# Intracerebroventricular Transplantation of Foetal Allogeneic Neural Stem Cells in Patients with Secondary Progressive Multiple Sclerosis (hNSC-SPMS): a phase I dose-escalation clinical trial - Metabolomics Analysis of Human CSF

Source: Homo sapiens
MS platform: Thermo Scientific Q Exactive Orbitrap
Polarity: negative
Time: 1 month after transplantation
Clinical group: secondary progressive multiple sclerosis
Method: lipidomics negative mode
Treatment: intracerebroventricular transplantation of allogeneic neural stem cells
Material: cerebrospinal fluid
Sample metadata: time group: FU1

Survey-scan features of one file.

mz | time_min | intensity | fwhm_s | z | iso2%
737.0937 | 3.05 | 1.2e5 | 10 | 1 | 51
642.1075 | 3.05 | 8.9e4 | 10 | - | -
1296.3144 | 3.05 | 8.1e4 | 4 | - | -
728.1092 | 3.05 | 5.3e4 | 18 | - | -
687.1714 | 3.07 | 9.4e4 | 6 | - | -
1298.3073 | 3.07 | 7.2e4 | 6 | - | -
757.1309 | 3.07 | 7.2e4 | 4 | - | -
297.2799 | 3.07 | 4.8e4 | 8 | - | -
753.1030 | 3.07 | 4.4e4 | 5 | - | -
222.6830 | 3.08 | 7.2e4 | 8 | - | -
790.5613 | 3.08 | 4.1e4 | 5 | - | -
358.0138 | 3.09 | 7.8e4 | 11 | - | -
359.0110 | 3.09 | 6.5e4 | 9 | - | -
970.2200 | 3.09 | 4.9e4 | 5 | - | -
816.5766 | 3.10 | 9.6e4 | 4 | - | -
411.3483 | 3.10 | 5.6e4 | 9 | - | -
498.0932 | 3.10 | 3.9e4 | 3 | - | -
730.0885 | 3.10 | 3.3e4 | 6 | - | -
820.1453 | 3.10 | 3.2e4 | 6 | - | -
715.1256 | 3.11 | 7.2e4 | 7 | - | -
269.1511 | 3.11 | 6.2e4 | 43 | - | -
163.0868 | 3.11 | 5.1e4 | 40 | - | -
164.0821 | 3.11 | 4.1e4 | 48 | - | -
835.1333 | 3.11 | 4.0e4 | 11 | - | -
716.1266 | 3.12 | 5.6e4 | 5 | - | -
197.1291 | 3.12 | 3.4e4 | 72 | - | -
723.1251 | 3.13 | 1.0e5 | 3 | - | -
722.1289 | 3.13 | 7.3e4 | 2 | - | -
657.1597 | 3.13 | 5.1e4 | 10 | - | -
729.0869 | 3.13 | 4.8e4 | 7 | - | -
271.2282 | 3.13 | 2.3e4 | 6 | - | -
817.1774 | 3.14 | 8.3e4 | 5 | 1 | -
869.1669 | 3.14 | 7.0e4 | 8 | - | -
721.1262 | 3.14 | 6.8e4 | 2 | - | -
750.1426 | 3.14 | 6.8e4 | 5 | 1 | -
387.0614 | 3.14 | 5.7e4 | 9 | - | -
445.3537 | 3.15 | 1.0e5 | 4 | - | -
817.2128 | 3.15 | 9.6e4 | 3 | 1 | 32
870.1677 | 3.15 | 7.4e4 | 6 | - | -
163.0607 | 3.15 | 2.7e4 | 4 | - | -
669.1754 | 3.15 | 9.0e4 | 6 | 1 | -
871.1645 | 3.15 | 8.5e4 | 9 | - | -
463.0596 | 3.15 | 8.5e4 | 4 | - | -
327.0942 | 3.15 | 7.1e4 | 10 | - | -
841.2228 | 3.15 | 4.3e4 | 2 | - | -
566.0177 | 3.15 | 3.2e4 | 8 | - | -
615.1614 | 3.15 | 2.9e4 | 3 | - | -
335.5743 | 3.15 | 2.4e4 | 5 | - | -
792.5768 | 3.16 | 3.4e4 | 2 | - | -
243.0604 | 3.16 | 2.0e4 | 3 | - | -
825.1469 | 3.17 | 1.1e5 | 7 | 1 | 30
953.1244 | 3.17 | 9.6e4 | 14 | 1 | -
1025.2541 | 3.17 | 5.8e4 | 7 | 1 | 88
972.2046 | 3.17 | 5.4e4 | 3 | - | -
971.2060 | 3.17 | 5.1e4 | 4 | - | -
915.5999 | 3.17 | 4.6e4 | 5 | - | -
824.1851 | 3.17 | 4.5e4 | 7 | - | -
887.1115 | 3.17 | 3.0e4 | 4 | - | -
658.0675 | 3.17 | 2.4e4 | 4 | - | -
207.0874 | 3.17 | 2.4e4 | 4 | - | -
983.0996 | 3.17 | 1.8e4 | 5 | - | -
214.1445 | 3.17 | 1.8e4 | 6 | - | -
761.1504 | 3.18 | 1.0e5 | 4 | 1 | 49
824.1483 | 3.18 | 1.1e5 | 4 | - | -
727.1086 | 3.18 | 6.8e4 | 19 | - | -
1043.2441 | 3.18 | 3.5e4 | 7 | - | -
837.1319 | 3.18 | 2.8e4 | 10 | - | -
863.0799 | 3.18 | 2.3e4 | 3 | - | -
923.1327 | 3.19 | 2.8e4 | 2 | - | -
283.0290 | 3.19 | 2.5e4 | 18 | - | -
425.3638 | 3.20 | 7.1e4 | 8 | - | -
639.1284 | 3.20 | 6.0e4 | 6 | 1 | 41
955.1232 | 3.21 | 7.7e4 | 15 | - | -
869.6117 | 3.21 | 2.8e4 | 4 | - | -
845.6108 | 3.21 | 2.8e4 | 7 | - | -
981.0994 | 3.21 | 2.5e4 | 5 | - | -
1045.2394 | 3.21 | 1.9e4 | 3 | - | -
609.1176 | 3.21 | 1.9e4 | 2 | - | -
449.0983 | 3.21 | 1.9e4 | 6 | - | -
793.1373 | 3.22 | 5.8e4 | 4 | - | -
325.3114 | 3.22 | 4.0e4 | 7 | - | -
733.5508 | 3.22 | 3.7e4 | 5 | - | -
817.1578 | 3.22 | 3.0e4 | 8 | - | -
885.5500 | 3.23 | 6.8e4 | 4 | 1 | -
226.0292 | 3.23 | 4.2e4 | 11 | - | -
210.1131 | 3.23 | 2.3e4 | 6 | - | -
203.0291 | 3.23 | 1.8e4 | 5 | - | -
809.1344 | 3.24 | 8.1e4 | 8 | - | -
715.0534 | 3.24 | 4.7e4 | 14 | - | -
439.3794 | 3.24 | 4.3e4 | 10 | - | -
891.2318 | 3.24 | 4.0e4 | 4 | 1 | -
829.1742 | 3.24 | 3.3e4 | 8 | - | -
811.1321 | 3.24 | 2.9e4 | 8 | - | -
729.1092 | 3.24 | 2.9e4 | 15 | - | -
657.0879 | 3.24 | 2.9e4 | 12 | - | -
239.4460 | 3.24 | 2.7e4 | 5 | - | -
167.0440 | 3.24 | 2.5e4 | 4 | - | -
794.5468 | 3.24 | 2.4e4 | 4 | - | -
392.0743 | 3.24 | 2.1e4 | 6 | - | -
254.9976 | 3.24 | 2.1e4 | 23 | - | -
983.2063 | 3.24 | 2.0e4 | 4 | - | -
876.1469 | 3.25 | 8.3e4 | 11 | 1 | 44
222.6832 | 3.25 | 3.8e4 | 5 | - | -
711.4486 | 3.25 | 3.4e4 | 3 | - | -
759.5663 | 3.25 | 3.1e4 | 6 | - | -
689.1131 | 3.25 | 3.0e4 | 4 | - | -
1099.2724 | 3.25 | 2.2e4 | 5 | - | -
207.0874 | 3.25 | 2.1e4 | 3 | - | -
401.1132 | 3.25 | 2.0e4 | 3 | - | -
284.1620 | 3.25 | 1.7e4 | 28 | - | -
931.1328 | 3.26 | 9.3e4 | 8 | 1 | 37
875.1457 | 3.26 | 9.1e4 | 16 | - | -
930.1348 | 3.26 | 8.2e4 | 8 | - | -
579.1615 | 3.26 | 4.8e4 | 4 | 1 | -
940.1627 | 3.26 | 3.3e4 | 8 | 1 | -
929.1332 | 3.26 | 8.5e4 | 9 | - | -
978.1885 | 3.26 | 2.6e4 | 5 | 1 | -
208.1086 | 3.26 | 1.9e4 | 6 | - | -
939.1630 | 3.27 | 3.1e4 | 8 | - | -
269.0133 | 3.27 | 2.6e4 | 19 | - | -
977.1896 | 3.27 | 2.5e4 | 4 | - | -
224.1404 | 3.27 | 2.3e4 | 36 | - | -
830.1699 | 3.28 | 2.0e4 | 7 | - | -
774.5441 | 3.28 | 1.8e4 | 6 | - | -
827.1740 | 3.29 | 5.9e4 | 7 | 1 | -
810.1320 | 3.29 | 4.3e4 | 7 | - | -
449.0613 | 3.30 | 1.5e4 | 3 | - | -
339.3269 | 3.30 | 9.4e4 | 4 | 1 | -
453.3953 | 3.30 | 2.8e4 | 6 | - | -
614.1314 | 3.30 | 2.6e4 | 8 | - | -
315.0062 | 3.30 | 2.4e4 | 18 | - | -
870.6203 | 3.30 | 2.1e4 | 6 | - | -
241.1559 | 3.30 | 1.9e4 | 45 | - | -
1173.2924 | 3.30 | 1.8e4 | 4 | - | -
767.2061 | 3.31 | 5.2e4 | 7 | - | -
734.1756 | 3.31 | 3.4e4 | 4 | - | -
752.1953 | 3.31 | 2.7e4 | 2 | 1 | -
343.0374 | 3.31 | 2.7e4 | 21 | - | -
198.1131 | 3.31 | 2.7e4 | 29 | - | -
855.6595 | 3.31 | 2.0e4 | 4 | - | -
968.2281 | 3.32 | 1.2e5 | 3 | 1 | 85
941.2056 | 3.32 | 9.7e4 | 3 | 1 | 103
533.3522 | 3.32 | 4.4e4 | 17 | 1 | -
159.0140 | 3.32 | 2.7e4 | 33 | - | -
194.9811 | 3.32 | 2.1e4 | 3 | - | -
234.1247 | 3.32 | 1.8e4 | 9 | - | -
764.5550 | 3.32 | 7.1e4 | 3 | 1 | -
615.1607 | 3.32 | 5.4e4 | 3 | 1 | -
1025.1643 | 3.32 | 4.9e4 | 20 | 1 | -
675.1267 | 3.32 | 4.7e4 | 3 | 1 | -
769.2070 | 3.32 | 3.9e4 | 4 | - | -
1028.1586 | 3.32 | 3.2e4 | 15 | - | -
214.1446 | 3.32 | 2.8e4 | 57 | - | -
1044.1753 | 3.32 | 2.3e4 | 7 | - | -
200.1286 | 3.32 | 2.3e4 | 5 | - | -
1174.2916 | 3.32 | 1.8e4 | 6 | 1 | -
509.0642 | 3.32 | 1.7e4 | 3 | - | -
653.1437 | 3.33 | 9.3e4 | 4 | 1 | -
563.1299 | 3.33 | 8.8e4 | 5 | 1 | 33
737.5384 | 3.33 | 3.4e4 | 6 | - | -
687.5448 | 3.33 | 3.2e4 | 5 | - | -
221.1293 | 3.33 | 2.9e4 | 70 | - | -
329.0218 | 3.33 | 2.8e4 | 17 | - | -
492.0908 | 3.33 | 2.2e4 | 3 | - | -
204.1138 | 3.33 | 1.8e4 | 5 | - | -
172.9934 | 3.34 | 9.2e4 | 27 | - | -
222.9768 | 3.34 | 6.5e4 | 26 | - | -
188.0096 | 3.34 | 3.7e4 | 27 | - | -
222.1246 | 3.34 | 3.7e4 | 36 | - | -
207.1135 | 3.34 | 3.5e4 | 39 | - | -
152.0707 | 3.34 | 3.4e4 | 42 | - | -
768.2058 | 3.34 | 3.2e4 | 8 | - | -
286.1665 | 3.34 | 3.1e4 | 41 | - | -
187.0456 | 3.34 | 2.8e4 | 28 | - | -
847.6273 | 3.34 | 2.6e4 | 8 | - | -
224.1288 | 3.34 | 2.2e4 | 32 | - | -
225.1605 | 3.34 | 1.9e4 | 63 | - | -
237.0288 | 3.34 | 1.6e4 | 17 | - | -
166.0978 | 3.34 | 1.5e4 | 31 | - | -
965.1975 | 3.34 | 6.9e4 | 17 | 1 | 75
1027.1632 | 3.34 | 6.0e4 | 15 | - | -
773.5813 | 3.34 | 4.0e4 | 4 | - | -
917.2232 | 3.34 | 2.9e4 | 3 | - | -
157.0610 | 3.34 | 2.7e4 | 73 | - | -
661.1102 | 3.34 | 2.7e4 | 5 | - | -
193.0978 | 3.34 | 2.6e4 | 39 | - | -
248.1406 | 3.34 | 2.6e4 | 31 | - | -
787.5988 | 3.35 | 5.9e4 | 3 | 1 | -
864.5771 | 3.35 | 4.4e4 | 4 | 1 | -
776.5459 | 3.35 | 4.0e4 | 4 | - | -
888.6254 | 3.35 | 3.0e4 | 2 | - | -
850.5609 | 3.35 | 2.8e4 | 3 | - | -
563.4689 | 3.35 | 2.2e4 | 2 | - | -
270.1464 | 3.35 | 2.0e4 | 20 | - | -
510.1198 | 3.35 | 1.9e4 | 20 | - | -
353.3429 | 3.36 | 5.2e4 | 6 | - | -
670.1414 | 3.36 | 3.3e4 | 2 | - | -
843.5511 | 3.36 | 2.6e4 | 4 | - | -
267.1717 | 3.36 | 1.6e4 | 7 | - | -
826.5608 | 3.36 | 8.7e4 | 4 | 1 | -
